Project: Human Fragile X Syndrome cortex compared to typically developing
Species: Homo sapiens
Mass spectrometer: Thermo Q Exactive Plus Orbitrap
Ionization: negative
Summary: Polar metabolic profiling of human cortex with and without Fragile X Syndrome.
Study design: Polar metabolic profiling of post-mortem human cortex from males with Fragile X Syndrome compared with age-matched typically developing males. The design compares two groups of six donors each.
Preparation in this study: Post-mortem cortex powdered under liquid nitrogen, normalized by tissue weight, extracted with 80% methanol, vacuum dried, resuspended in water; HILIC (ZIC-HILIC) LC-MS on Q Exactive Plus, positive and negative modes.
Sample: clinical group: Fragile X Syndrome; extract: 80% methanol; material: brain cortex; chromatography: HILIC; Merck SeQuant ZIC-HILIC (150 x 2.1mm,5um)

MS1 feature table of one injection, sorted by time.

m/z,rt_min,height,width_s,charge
621.330,1.64,2.3e5,10,1
353.201,1.64,2.1e5,16,1
275.169,1.64,1.7e5,16,-
932.074,1.64,1.2e5,12,2
294.183,1.64,9.8e4,19,-
555.274,1.64,9.6e4,19,1
102.112,1.64,8.8e4,9,-
299.259,1.64,8.5e4,19,-
481.258,1.64,8.5e4,13,1
903.465,1.64,8.3e4,13,-
942.486,1.64,8.1e4,14,1
117.018,1.64,6.3e4,64,-
323.169,1.64,5.2e4,16,-
284.223,1.64,3.4e4,16,-
293.143,1.64,3.3e4,10,-
483.273,1.64,1.7e5,19,-
307.159,1.64,1.7e5,13,1
313.165,1.64,1.6e5,19,-
531.274,1.64,1.4e5,20,-
478.295,1.64,5.5e4,29,-
544.269,1.64,5.3e4,25,1
254.221,1.64,4.5e4,16,-
464.315,1.64,4.3e4,29,-
599.271,1.64,3.6e4,26,-
672.406,1.64,3.4e4,13,-
91.029,1.66,3.0e5,13,-
120.056,1.66,2.6e5,20,-
924.489,1.66,2.5e5,13,2
105.045,1.66,2.4e5,17,-
121.051,1.66,2.3e5,17,-
134.035,1.66,2.2e5,20,-
131.035,1.66,2.2e5,17,-
171.067,1.66,2.2e5,32,-
92.024,1.66,2.0e5,12,-
157.051,1.66,2.0e5,19,-
118.040,1.66,1.9e5,19,-
159.067,1.66,1.9e5,16,-
103.669,1.66,1.8e5,10,-
136.051,1.66,1.6e5,19,-
960.029,1.66,1.6e5,12,2
147.067,1.66,1.6e5,16,-
525.303,1.66,1.5e5,27,-
123.055,1.66,1.5e5,19,-
163.062,1.66,1.5e5,19,-
186.078,1.66,1.4e5,19,-
959.021,1.66,1.3e5,13,-
103.611,1.66,1.3e5,14,-
175.062,1.66,1.2e5,17,-
146.071,1.66,1.2e5,16,-
101.942,1.66,1.2e5,12,-
101.998,1.66,1.1e5,13,-
110.035,1.66,1.1e5,9,-
621.665,1.66,1.1e5,12,-
144.056,1.66,1.1e5,17,-
198.078,1.66,1.0e5,16,-
162.066,1.66,9.8e4,19,-
177.077,1.66,9.4e4,17,-
138.066,1.66,8.6e4,10,-
944.502,1.66,8.1e4,10,2
972.536,1.66,8.0e4,19,1
173.046,1.66,7.8e4,10,-
189.078,1.66,7.5e4,12,-
210.078,1.66,7.4e4,12,-
279.127,1.66,7.1e4,10,1
213.089,1.66,6.1e4,9,-
533.290,1.66,6.0e4,22,1
926.988,1.66,5.9e4,12,-
108.055,1.66,5.7e4,10,-
152.995,1.66,5.6e4,32,-
251.096,1.66,5.6e4,7,-
932.403,1.66,5.6e4,9,-
283.138,1.66,5.2e4,14,-
96.055,1.66,5.2e4,9,-
745.700,1.66,4.8e4,6,-
239.105,1.66,4.5e4,9,-
151.050,1.66,4.2e4,10,-
225.089,1.66,3.9e4,9,-
228.089,1.66,3.8e4,12,-
620.661,1.67,3.7e5,10,3
248.582,1.67,9.3e4,19,-
437.268,1.67,3.9e4,32,-
622.000,1.67,3.7e4,12,3
511.305,1.67,3.5e4,25,-
916.474,1.69,2.4e5,14,2
213.186,1.69,2.2e5,17,-
253.217,1.69,1.8e5,22,-
271.228,1.69,1.4e5,17,-
124.051,1.69,1.1e5,20,-
926.488,1.69,1.1e5,10,-
903.968,1.69,9.1e4,9,-
269.131,1.69,8.2e4,13,-
86.023,1.69,6.7e4,10,-
281.143,1.69,5.2e4,10,-
167.057,1.69,3.9e4,10,-
249.154,1.69,3.8e4,7,-
239.201,1.69,3.7e4,14,-
630.674,1.69,3.3e4,10,-
522.284,1.69,3.9e5,23,1
241.217,1.69,2.8e5,23,1
611.317,1.69,1.6e5,11,3
573.296,1.69,7.6e4,21,-
367.159,1.69,6.4e4,13,-
471.128,1.69,5.7e4,16,-
595.290,1.69,4.5e4,22,-
484.277,1.69,3.8e4,23,-
942.989,1.71,8.8e4,12,-
966.532,1.71,6.6e4,13,2
928.974,1.71,4.8e4,9,-
295.228,1.71,4.5e4,28,-
335.223,1.71,4.5e4,12,-
136.996,1.71,3.7e4,20,-
247.170,1.71,3.4e4,12,-
585.305,1.72,7.5e4,22,-
268.069,1.72,5.4e4,10,-
225.186,1.72,4.6e4,11,-
436.284,1.72,4.4e4,26,-
369.174,1.72,4.1e4,14,-
103.500,1.74,2.1e5,9,-
122.035,1.74,1.1e5,12,-
241.072,1.74,1.0e5,14,-
940.501,1.74,9.4e4,14,2
586.973,1.74,8.2e4,7,3
643.290,1.74,8.1e4,24,-
939.504,1.74,7.4e4,7,-
582.342,1.74,5.9e4,29,-
261.646,1.74,5.4e4,17,-
115.039,1.74,5.0e4,19,-
125.035,1.74,5.0e4,12,-
99.019,1.74,4.9e4,7,-
285.207,1.74,4.2e4,16,-
135.944,1.74,4.0e4,23,-
243.196,1.74,3.7e4,19,-
410.240,1.74,3.4e4,29,-
236.096,1.74,3.8e5,9,1
374.064,1.74,1.2e5,13,1
435.252,1.74,5.7e4,29,-
336.128,1.74,5.6e4,9,-
312.128,1.74,5.0e4,14,-
584.264,1.74,4.4e4,22,1
107.024,1.76,8.3e4,36,-
195.138,1.76,5.6e4,10,-
238.078,1.76,5.2e4,10,-
249.149,1.76,5.0e4,10,-
377.201,1.76,4.2e4,13,-
197.154,1.76,3.8e4,9,-
244.138,1.76,3.5e4,10,-
269.140,1.76,2.7e5,10,-
480.310,1.76,1.2e5,29,-
452.279,1.76,1.0e5,23,1
586.639,1.76,6.7e4,12,1
351.218,1.76,5.8e4,20,1
582.248,1.76,3.9e4,25,-
241.181,1.76,3.8e4,20,-
311.655,1.76,3.4e4,22,-
409.236,1.78,1.4e5,20,-
263.129,1.78,4.7e4,10,-
183.138,1.78,4.5e4,13,-
239.129,1.78,4.4e4,17,-
313.239,1.78,4.0e4,24,-
256.101,1.79,1.3e5,9,-
556.326,1.81,3.6e5,22,-
211.134,1.81,2.0e5,15,-
209.154,1.81,1.9e5,10,-
741.041,1.81,1.1e5,7,3
213.149,1.81,8.0e4,16,-
169.123,1.81,7.8e4,13,-
496.268,1.81,5.0e4,21,-
270.143,1.81,4.6e4,10,-
314.144,1.81,4.1e4,17,-
81.375,1.81,3.6e4,6,-
329.191,1.83,2.8e5,10,1
188.111,1.83,2.8e5,10,1
253.145,1.83,2.2e5,10,-
742.045,1.83,6.1e4,10,-
207.139,1.83,5.8e4,13,-
81.301,1.83,5.5e4,10,-
270.208,1.83,5.1e4,13,-
367.214,1.83,4.1e4,33,-
290.188,1.83,4.0e4,19,-
227.165,1.83,3.6e4,16,-
236.078,1.84,2.4e5,9,1
390.059,1.84,2.0e5,11,1
584.358,1.84,4.5e4,33,-
255.244,1.84,3.9e4,10,-
165.040,1.86,2.6e5,15,-
230.997,1.86,7.5e4,8,-
329.234,1.86,4.8e4,16,-
406.148,1.88,1.2e5,10,1
155.107,1.88,8.9e4,17,-
315.175,1.88,6.6e4,8,-
173.046,1.88,6.4e4,10,-
177.078,1.88,6.4e4,7,-
149.009,1.88,5.0e4,12,-
938.500,1.88,4.9e4,6,-
498.290,1.88,4.9e4,16,-
75.007,1.88,3.9e4,13,-
165.019,1.88,3.5e4,10,-
190.073,1.88,3.4e4,10,-
258.117,1.89,5.1e4,10,-
91.029,1.91,2.2e5,7,-
